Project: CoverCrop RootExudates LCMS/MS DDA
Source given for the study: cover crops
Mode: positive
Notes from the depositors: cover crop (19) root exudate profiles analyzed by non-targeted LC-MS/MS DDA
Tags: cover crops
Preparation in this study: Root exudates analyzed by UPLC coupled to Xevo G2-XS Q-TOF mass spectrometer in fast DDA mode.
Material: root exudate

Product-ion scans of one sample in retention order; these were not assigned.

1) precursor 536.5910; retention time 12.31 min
<peaks>
139.9209=1.00;
147.0651=0.32;
212.0917=0.32;
249.1329=0.29;
256.2721=0.38;
276.1227=0.40;
277.0571=0.41;
282.0513=0.33;
293.0314=0.40;
401.2597=0.29;
413.8113=0.33;
414.8095=0.32;
455.9915=0.30;
472.8467=0.54;
473.4018=0.29;
491.2810=0.40;
491.3127=0.32;
495.3171=0.41
</peaks>

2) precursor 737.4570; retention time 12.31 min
<peaks>
311.2943=0.03;
315.1984=0.05;
346.9922=0.05;
378.2899=0.04;
403.0677=0.04;
420.2722=0.03;
468.2431=0.03;
470.4754=0.03;
488.4514=0.03;
579.7759=0.03;
593.6347=0.03;
655.9575=0.03;
695.4536=0.03;
711.3397=0.04;
737.4566=1.00
</peaks>

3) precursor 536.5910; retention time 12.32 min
<peaks>
81.0316=0.26;
95.0852=0.24;
140.0752=0.27;
158.9656=0.32;
196.9776=0.31;
223.1541=0.49;
239.2267=0.26;
267.2685=0.41;
273.1252=0.24;
282.0497=0.27;
295.2105=0.35;
303.0926=0.45;
320.2696=0.32;
334.9945=1.00;
337.2238=0.57;
338.2215=0.24;
379.8396=0.45;
384.2233=0.30;
413.8143=0.89;
492.2890=0.26;
496.3802=0.46;
502.0836=0.26
</peaks>

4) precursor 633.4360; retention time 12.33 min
<peaks>
95.0872=0.14;
212.1596=0.12;
226.9438=0.14;
239.1010=0.14;
247.1330=0.18;
291.1366=0.59;
295.2223=0.11;
318.2535=0.17;
321.1809=0.14;
335.1711=0.15;
343.2139=0.11;
370.1803=0.13;
419.1137=0.14;
428.3254=0.24;
433.2265=0.14;
437.9084=0.16;
461.2215=0.34;
472.0975=0.13;
586.5029=0.25;
590.5560=0.11;
592.2626=0.16;
592.4045=0.21;
633.4435=1.00
</peaks>

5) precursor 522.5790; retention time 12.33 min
<peaks>
81.0703=0.53;
123.1296=0.53;
177.0529=0.47;
210.9673=0.47;
225.2198=0.55;
240.0185=0.47;
257.0793=0.53;
270.3187=0.53;
301.1366=0.82;
366.2522=0.47;
381.1785=0.47;
391.1519=0.47;
407.1309=1.00;
409.2542=0.68;
419.1920=0.71;
423.2667=0.47;
432.2481=0.74;
455.3464=0.47
</peaks>

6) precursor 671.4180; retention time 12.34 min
<peaks>
133.1001=0.05;
139.9142=0.04;
288.2588=0.04;
304.0514=0.04;
311.3101=0.05;
323.6611=0.07;
374.2379=0.04;
383.1470=0.18;
386.8455=0.08;
397.9007=0.04;
413.1872=0.04;
441.2450=0.04;
483.4619=0.04;
507.3897=0.04;
526.3833=0.04;
535.3969=0.15;
557.3846=0.05;
570.2524=0.04;
573.6929=0.06;
631.1787=0.04;
631.4252=0.04;
671.4135=1.00
</peaks>

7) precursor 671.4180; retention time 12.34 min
<peaks>
85.1010=0.05;
90.0593=0.03;
130.0429=0.04;
133.0919=0.08;
211.1257=0.03;
247.0768=0.03;
251.0462=0.04;
254.1936=0.07;
280.1276=0.07;
283.1805=0.06;
303.1872=0.04;
311.2948=0.04;
323.2998=0.04;
336.2221=0.04;
357.2063=0.06;
438.9411=0.08;
446.9536=0.04;
459.2769=0.04;
487.3502=0.05;
496.3456=0.06;
505.7412=0.07;
530.2767=0.04;
539.3530=0.04;
573.4933=0.06;
591.6704=0.03;
598.4916=0.03;
608.3912=0.07;
626.3978=0.04;
654.4193=0.05;
658.0591=0.04;
671.4142=1.00
</peaks>

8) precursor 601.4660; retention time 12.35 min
<peaks>
84.0468=0.05;
150.0114=0.09;
177.0507=0.05;
199.0736=0.05;
223.2525=0.12;
245.1079=0.05;
266.1742=1.00;
278.1570=0.04;
344.1958=0.18;
359.3163=0.05;
373.1878=0.12;
385.2529=0.06;
388.0006=0.05;
391.2788=0.04;
413.0472=0.04;
428.3075=0.04;
473.5273=0.07;
518.9938=0.05
</peaks>

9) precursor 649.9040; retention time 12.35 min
<peaks>
178.0498=0.57;
216.0906=0.43;
289.2102=1.00;
345.1777=0.41;
359.6893=0.43;
364.1890=0.48;
372.1835=0.50;
379.3277=0.45;
381.1785=0.41;
387.1346=0.41;
398.2148=0.57;
421.7473=0.57;
429.3922=0.41;
448.0685=0.59;
466.1243=0.55;
501.8530=0.41;
618.2106=0.43;
642.4012=0.41
</peaks>

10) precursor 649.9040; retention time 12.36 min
<peaks>
252.9701=0.45;
291.1638=0.47;
328.2028=0.72;
329.0928=0.38;
350.2226=0.40;
380.2577=0.38;
395.1994=0.66;
429.0558=0.49;
521.2600=0.57;
531.3480=0.43;
572.6446=1.00;
587.3799=0.45;
604.3506=0.40;
606.5049=0.40
</peaks>

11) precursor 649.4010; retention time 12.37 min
<peaks>
157.0873=0.27;
189.0485=0.20;
291.2271=0.26;
300.9375=0.20;
315.1894=0.24;
335.0056=0.20;
370.9879=0.25;
389.1219=0.22;
405.0955=0.22;
413.3162=0.20;
456.5134=0.28;
472.2798=0.23;
484.3814=0.24;
504.3938=0.24;
522.1985=0.23;
565.9966=0.24;
592.4072=0.20;
602.4188=0.27;
621.4076=0.20;
633.3515=0.20;
641.8777=0.26;
642.0370=1.00;
644.0776=0.35
</peaks>

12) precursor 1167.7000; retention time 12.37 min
<peaks>
497.2473=0.30;
746.6328=0.22;
751.0734=1.00;
786.4417=0.55;
818.5480=0.25;
1121.9707=0.31;
1123.7313=0.26
</peaks>
